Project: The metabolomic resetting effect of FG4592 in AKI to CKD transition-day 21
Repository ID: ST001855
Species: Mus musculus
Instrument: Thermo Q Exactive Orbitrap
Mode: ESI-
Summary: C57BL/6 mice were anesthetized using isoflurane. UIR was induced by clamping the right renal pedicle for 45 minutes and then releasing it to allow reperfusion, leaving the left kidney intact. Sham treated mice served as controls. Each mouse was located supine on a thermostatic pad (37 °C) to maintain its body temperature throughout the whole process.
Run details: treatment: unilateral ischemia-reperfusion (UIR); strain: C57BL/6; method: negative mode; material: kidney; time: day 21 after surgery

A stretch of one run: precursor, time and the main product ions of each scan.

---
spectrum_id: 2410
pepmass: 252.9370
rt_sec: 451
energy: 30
mz: [59.012, 87.018, 96.874, 143.819, 153.070, 178.921, 198.816]
intensity: [981, 9999, 941, 1150, 1081, 961, 997]

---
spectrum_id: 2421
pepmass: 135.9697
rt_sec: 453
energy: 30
mz: [65.013, 65.997, 66.033, 80.964, 92.024, 92.049, 93.033, 94.029, 99.924, 105.959, 108.044, 108.056, 109.003, 135.970]
intensity: [296, 568, 141, 354, 9781, 1286, 9999, 279, 708, 178, 1152, 167, 2361, 6971]

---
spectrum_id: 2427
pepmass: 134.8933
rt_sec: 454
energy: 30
mz: [92.024, 99.924, 107.035, 134.893]
intensity: [4252, 250, 188, 9999]

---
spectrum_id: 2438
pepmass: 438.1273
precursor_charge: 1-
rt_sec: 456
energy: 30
mz: [61.987, 92.675]
intensity: [9999, 103]

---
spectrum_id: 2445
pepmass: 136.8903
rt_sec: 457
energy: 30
mz: [65.997, 66.033, 80.964, 92.024, 92.049, 93.033, 93.044, 94.028, 94.036, 99.924, 108.044, 109.003, 123.031, 136.890]
intensity: [125, 92, 127, 80, 140, 6806, 913, 447, 101, 299, 141, 1495, 85, 9999]

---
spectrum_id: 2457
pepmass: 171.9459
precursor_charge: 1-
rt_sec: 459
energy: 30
mz: [74.023, 93.033, 99.924, 101.059, 111.080, 115.919, 116.919, 116.927, 127.075, 127.112, 130.086, 144.044, 154.946, 171.946]
intensity: [1619, 603, 4072, 371, 1668, 9999, 1267, 326, 1060, 558, 2835, 2920, 5737, 9316]

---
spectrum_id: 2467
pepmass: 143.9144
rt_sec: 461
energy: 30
mz: [73.028, 74.023, 83.049, 99.924, 100.075, 100.924, 101.059, 102.055, 115.919, 143.914]
intensity: [110, 284, 183, 9999, 424, 901, 298, 284, 212, 1767]

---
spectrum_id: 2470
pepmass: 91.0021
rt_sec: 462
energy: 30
mz: [68.910]
intensity: [9999]

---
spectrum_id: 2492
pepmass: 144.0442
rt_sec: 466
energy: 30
mz: [59.012, 74.023, 83.049, 99.924, 100.076, 100.924, 101.059, 102.054, 115.919, 144.044]
intensity: [111, 267, 248, 9999, 356, 1189, 416, 212, 442, 2820]

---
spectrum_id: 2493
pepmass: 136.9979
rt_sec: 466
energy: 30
mz: [65.997, 66.033, 80.963, 92.023, 92.049, 93.033, 93.044, 94.028, 94.036, 95.023, 99.924, 108.044, 109.003]
intensity: [408, 125, 138, 136, 247, 9999, 1348, 1123, 417, 164, 409, 181, 2298]

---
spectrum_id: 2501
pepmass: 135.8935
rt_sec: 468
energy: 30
mz: [65.013, 65.997, 66.008, 80.963, 92.024, 92.049, 93.027, 93.033, 93.044, 99.924, 105.959, 108.044, 109.003, 135.893]
intensity: [261, 170, 147, 295, 9999, 1280, 977, 3824, 499, 802, 160, 844, 1279, 5678]

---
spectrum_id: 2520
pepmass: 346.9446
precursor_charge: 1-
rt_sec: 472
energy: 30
mz: [91.027, 122.112, 238.779, 317.819]
intensity: [7983, 8412, 9999, 9013]

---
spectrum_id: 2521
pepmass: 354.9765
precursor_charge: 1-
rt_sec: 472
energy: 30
mz: [67.022, 71.771, 92.671, 146.024, 215.332]
intensity: [7006, 7626, 8974, 9999, 7743]

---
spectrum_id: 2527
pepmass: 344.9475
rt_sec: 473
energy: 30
mz: [57.004, 66.999, 86.119, 140.878]
intensity: [7084, 9999, 8114, 9540]

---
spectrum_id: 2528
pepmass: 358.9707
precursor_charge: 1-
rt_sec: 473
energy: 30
mz: [52.048, 60.920, 79.920, 253.987]
intensity: [8813, 9457, 9174, 9999]

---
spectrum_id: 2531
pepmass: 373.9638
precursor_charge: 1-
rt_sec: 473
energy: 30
mz: [61.987, 241.073]
intensity: [9999, 149]

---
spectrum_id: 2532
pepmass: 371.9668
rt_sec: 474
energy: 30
mz: [61.987, 241.073]
intensity: [9999, 113]

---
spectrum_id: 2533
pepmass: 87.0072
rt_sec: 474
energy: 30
mz: [59.012, 59.983, 87.007]
intensity: [548, 341, 9999]

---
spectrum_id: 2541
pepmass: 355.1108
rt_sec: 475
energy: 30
mz: [61.987, 146.081, 277.123, 278.840]
intensity: [1007, 811, 9999, 722]

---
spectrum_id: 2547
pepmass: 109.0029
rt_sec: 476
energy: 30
mz: [66.033, 67.028, 81.992, 109.003]
intensity: [8443, 693, 535, 9999]

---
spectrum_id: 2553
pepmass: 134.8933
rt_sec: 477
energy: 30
mz: [65.013, 80.963, 92.024, 92.049, 99.924, 107.035, 134.893]
intensity: [109, 52, 3729, 57, 196, 125, 9999]

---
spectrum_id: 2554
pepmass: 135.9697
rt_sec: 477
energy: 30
mz: [65.013, 65.997, 75.007, 80.963, 92.024, 92.049, 93.027, 93.033, 94.028, 99.924, 105.959, 108.044, 109.003, 135.970]
intensity: [332, 307, 150, 625, 9999, 1325, 1201, 9058, 183, 914, 194, 1014, 2434, 7853]

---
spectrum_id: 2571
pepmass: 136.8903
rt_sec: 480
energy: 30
mz: [65.997, 80.964, 92.024, 92.049, 93.033, 93.044, 94.028, 94.036, 95.024, 99.924, 108.044, 109.003, 136.890]
intensity: [213, 192, 98, 293, 5712, 806, 523, 72, 86, 195, 297, 1291, 9999]

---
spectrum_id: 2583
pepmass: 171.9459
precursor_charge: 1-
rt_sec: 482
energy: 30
mz: [74.023, 93.033, 99.924, 110.095, 111.080, 115.919, 127.075, 127.111, 128.107, 130.086, 136.861, 144.044, 154.946, 171.946]
intensity: [1925, 496, 4096, 438, 1293, 9999, 536, 1621, 410, 3081, 347, 545, 7231, 8510]

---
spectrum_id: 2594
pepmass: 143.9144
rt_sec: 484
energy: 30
mz: [57.033, 71.012, 73.028, 74.023, 83.049, 99.044, 99.924, 100.039, 100.076, 100.925, 101.059, 102.054, 115.919, 143.914]
intensity: [101, 119, 106, 455, 231, 101, 9999, 103, 417, 855, 128, 285, 339, 1919]

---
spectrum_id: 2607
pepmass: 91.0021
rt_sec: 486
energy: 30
mz: [57.067]
intensity: [9999]

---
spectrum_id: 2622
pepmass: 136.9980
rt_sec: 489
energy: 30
mz: [65.997, 66.033, 80.964, 92.049, 93.033, 93.044, 94.028, 94.036, 95.023, 99.924, 108.044, 109.003, 123.032, 136.998]
intensity: [529, 224, 128, 441, 9999, 1255, 1042, 162, 187, 466, 380, 2362, 124, 218]

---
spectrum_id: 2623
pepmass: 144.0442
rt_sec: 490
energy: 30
mz: [71.012, 74.023, 83.049, 99.924, 100.039, 100.075, 100.924, 101.059, 102.054, 115.919, 144.044]
intensity: [123, 350, 325, 9999, 110, 418, 1120, 281, 124, 428, 3286]

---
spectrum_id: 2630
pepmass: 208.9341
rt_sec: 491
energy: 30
mz: [69.972, 121.005, 124.039, 157.867, 163.060, 164.070, 172.956, 181.070]
intensity: [6452, 6135, 7253, 5962, 6850, 7432, 6099, 9999]

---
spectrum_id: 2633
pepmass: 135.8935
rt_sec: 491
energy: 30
mz: [65.013, 65.997, 75.007, 80.963, 81.873, 92.024, 92.049, 93.027, 93.033, 99.924, 108.044, 109.003, 135.893]
intensity: [204, 252, 139, 673, 128, 9999, 898, 807, 4164, 970, 1066, 1191, 6658]

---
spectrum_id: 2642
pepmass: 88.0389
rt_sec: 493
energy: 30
mz: [59.012, 71.012, 88.039]
intensity: [2571, 1920, 9999]

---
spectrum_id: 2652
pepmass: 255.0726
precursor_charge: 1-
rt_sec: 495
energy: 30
mz: [57.888, 83.978, 93.122, 135.029, 161.054, 219.844, 237.869]
intensity: [1699, 1929, 2054, 2055, 2139, 2788, 9999]

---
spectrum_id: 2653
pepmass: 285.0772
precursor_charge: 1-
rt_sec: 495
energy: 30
mz: [59.012, 59.032, 74.023, 99.065, 137.995, 150.174, 165.990, 241.073, 242.076, 256.158, 270.054, 271.058, 285.078]
intensity: [259, 205, 386, 246, 307, 256, 1443, 9999, 1889, 368, 8681, 318, 3549]

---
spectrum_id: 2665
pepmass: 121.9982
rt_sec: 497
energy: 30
mz: [61.987, 65.997, 66.033, 94.028, 94.979, 95.012, 95.024, 95.031, 121.999]
intensity: [1077, 243, 676, 9999, 195, 1139, 230, 192, 596]

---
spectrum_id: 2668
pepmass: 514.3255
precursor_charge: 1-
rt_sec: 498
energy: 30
mz: [61.987, 100.761, 114.259, 124.220, 131.799, 299.794]
intensity: [9999, 100, 115, 107, 102, 135]

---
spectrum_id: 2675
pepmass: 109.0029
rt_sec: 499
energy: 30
mz: [65.997, 66.033, 67.028, 81.033, 82.027, 109.003]
intensity: [503, 6991, 627, 505, 619, 9999]

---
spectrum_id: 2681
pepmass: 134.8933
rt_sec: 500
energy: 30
mz: [65.013, 92.024, 92.049, 99.924, 107.035, 134.893]
intensity: [128, 3161, 115, 131, 175, 9999]

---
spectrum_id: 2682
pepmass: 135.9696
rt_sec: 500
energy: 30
mz: [65.013, 65.997, 80.963, 92.024, 92.049, 93.027, 93.033, 93.044, 94.028, 99.924, 107.049, 108.044, 109.003, 135.970]
intensity: [612, 233, 698, 9999, 1476, 1261, 9675, 1402, 278, 1162, 189, 1075, 2345, 9292]

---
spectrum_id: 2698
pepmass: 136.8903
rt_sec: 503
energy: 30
mz: [65.997, 66.033, 80.963, 92.049, 93.033, 93.044, 94.028, 94.036, 95.023, 99.924, 108.044, 109.003, 109.039, 136.890]
intensity: [100, 58, 193, 288, 5122, 641, 419, 79, 79, 264, 233, 1297, 58, 9999]

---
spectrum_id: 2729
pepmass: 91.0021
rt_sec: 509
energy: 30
mz: [57.485, 67.335]
intensity: [9589, 9999]

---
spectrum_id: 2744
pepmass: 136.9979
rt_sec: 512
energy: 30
mz: [65.997, 66.033, 80.963, 92.024, 92.049, 93.033, 94.028, 94.036, 99.924, 108.044, 109.003, 109.028, 136.998]
intensity: [471, 142, 193, 186, 343, 9999, 888, 418, 175, 345, 2762, 140, 146]

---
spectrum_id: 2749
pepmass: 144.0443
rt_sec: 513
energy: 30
mz: [57.033, 59.012, 74.023, 83.049, 85.028, 99.924, 100.039, 100.075, 100.924, 101.059, 102.054, 115.919, 126.055, 144.044]
intensity: [141, 114, 334, 338, 146, 9999, 249, 617, 1033, 358, 305, 640, 135, 3891]

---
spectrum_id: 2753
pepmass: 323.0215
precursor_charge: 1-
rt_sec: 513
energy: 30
mz: [125.105, 127.047, 170.101, 303.969]
intensity: [9911, 9667, 9999, 8822]

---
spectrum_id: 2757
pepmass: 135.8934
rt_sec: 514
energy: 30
mz: [65.013, 65.997, 80.963, 92.024, 92.049, 93.027, 93.033, 93.044, 99.924, 100.924, 105.959, 108.044, 109.003, 135.894]
intensity: [249, 242, 658, 9999, 915, 838, 4647, 662, 952, 162, 266, 853, 1261, 7462]

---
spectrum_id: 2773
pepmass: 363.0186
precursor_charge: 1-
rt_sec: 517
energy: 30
mz: [93.892, 158.978, 204.980, 246.161, 268.038, 283.062, 284.065]
intensity: [129, 232, 161, 142, 1355, 9999, 1171]

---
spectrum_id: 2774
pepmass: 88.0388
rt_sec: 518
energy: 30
mz: [59.012, 71.012, 88.039]
intensity: [2297, 1606, 9999]

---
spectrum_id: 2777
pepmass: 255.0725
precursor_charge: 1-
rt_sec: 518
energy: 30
mz: [69.054, 91.888, 114.056, 123.046, 219.845, 237.870, 245.129]
intensity: [5961, 4807, 4684, 4741, 5592, 9999, 4883]

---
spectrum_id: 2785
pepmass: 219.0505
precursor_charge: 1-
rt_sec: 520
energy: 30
mz: [88.039, 112.984, 154.946, 172.957]
intensity: [9999, 1171, 1681, 6640]

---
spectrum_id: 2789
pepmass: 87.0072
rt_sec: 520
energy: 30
mz: [59.012, 69.033, 87.007]
intensity: [1020, 218, 9999]

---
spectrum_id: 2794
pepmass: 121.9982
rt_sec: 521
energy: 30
mz: [59.941, 61.987, 65.997, 66.033, 94.028, 94.979, 95.012, 95.032, 121.999]
intensity: [131, 817, 308, 743, 9999, 249, 1367, 303, 317]

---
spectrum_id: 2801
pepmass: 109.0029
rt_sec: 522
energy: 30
mz: [51.946, 66.033, 67.028, 80.000, 109.003]
intensity: [411, 6073, 941, 630, 9999]

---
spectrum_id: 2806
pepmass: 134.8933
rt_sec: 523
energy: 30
mz: [92.024, 99.924, 107.035, 134.893]
intensity: [2654, 135, 135, 9999]

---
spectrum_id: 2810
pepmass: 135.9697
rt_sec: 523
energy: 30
mz: [65.013, 65.997, 80.963, 92.024, 92.049, 93.033, 93.044, 94.028, 99.924, 105.959, 108.044, 108.055, 109.003, 135.970]
intensity: [533, 509, 768, 9334, 1275, 8859, 1350, 192, 716, 171, 883, 130, 2394, 9999]

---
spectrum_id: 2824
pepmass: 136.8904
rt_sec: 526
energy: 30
mz: [65.997, 80.963, 92.049, 93.033, 94.028, 99.924, 108.044, 109.003, 109.039, 136.890]
intensity: [170, 153, 186, 4274, 300, 200, 177, 1405, 69, 9999]

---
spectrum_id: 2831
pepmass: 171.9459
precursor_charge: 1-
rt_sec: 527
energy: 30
mz: [59.012, 74.023, 85.028, 93.033, 99.925, 111.080, 115.919, 127.075, 127.111, 130.086, 134.864, 136.862, 154.946, 171.946]
intensity: [1516, 1695, 564, 759, 4065, 1367, 9999, 1337, 1396, 3235, 480, 702, 9027, 7709]

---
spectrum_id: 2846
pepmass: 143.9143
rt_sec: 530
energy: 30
mz: [57.033, 58.028, 59.012, 74.023, 83.049, 88.039, 99.924, 100.039, 100.075, 100.925, 101.059, 102.055, 115.919, 143.915]
intensity: [129, 132, 139, 439, 313, 134, 9999, 265, 716, 814, 350, 337, 484, 1788]

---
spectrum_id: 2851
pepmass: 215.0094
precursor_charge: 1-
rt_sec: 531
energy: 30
mz: [59.012, 135.170, 177.902, 179.901, 197.118, 198.161, 215.009]
intensity: [129, 85, 538, 97, 113, 105, 9999]

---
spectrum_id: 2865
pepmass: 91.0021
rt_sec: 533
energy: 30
mz: [62.940]
intensity: [9999]

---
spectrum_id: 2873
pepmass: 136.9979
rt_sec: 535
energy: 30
mz: [65.997, 66.033, 80.963, 92.049, 93.033, 94.028, 94.036, 95.023, 99.924, 108.044, 109.003, 109.039, 110.023, 123.031]
intensity: [199, 152, 202, 325, 9999, 1066, 409, 150, 181, 214, 3018, 158, 150, 330]

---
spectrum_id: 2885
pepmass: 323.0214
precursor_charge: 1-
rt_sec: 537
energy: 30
mz: [61.986, 106.926, 135.026, 139.050, 152.866, 154.946, 185.210, 287.045]
intensity: [2578, 2175, 1527, 1456, 1579, 9999, 1665, 2413]
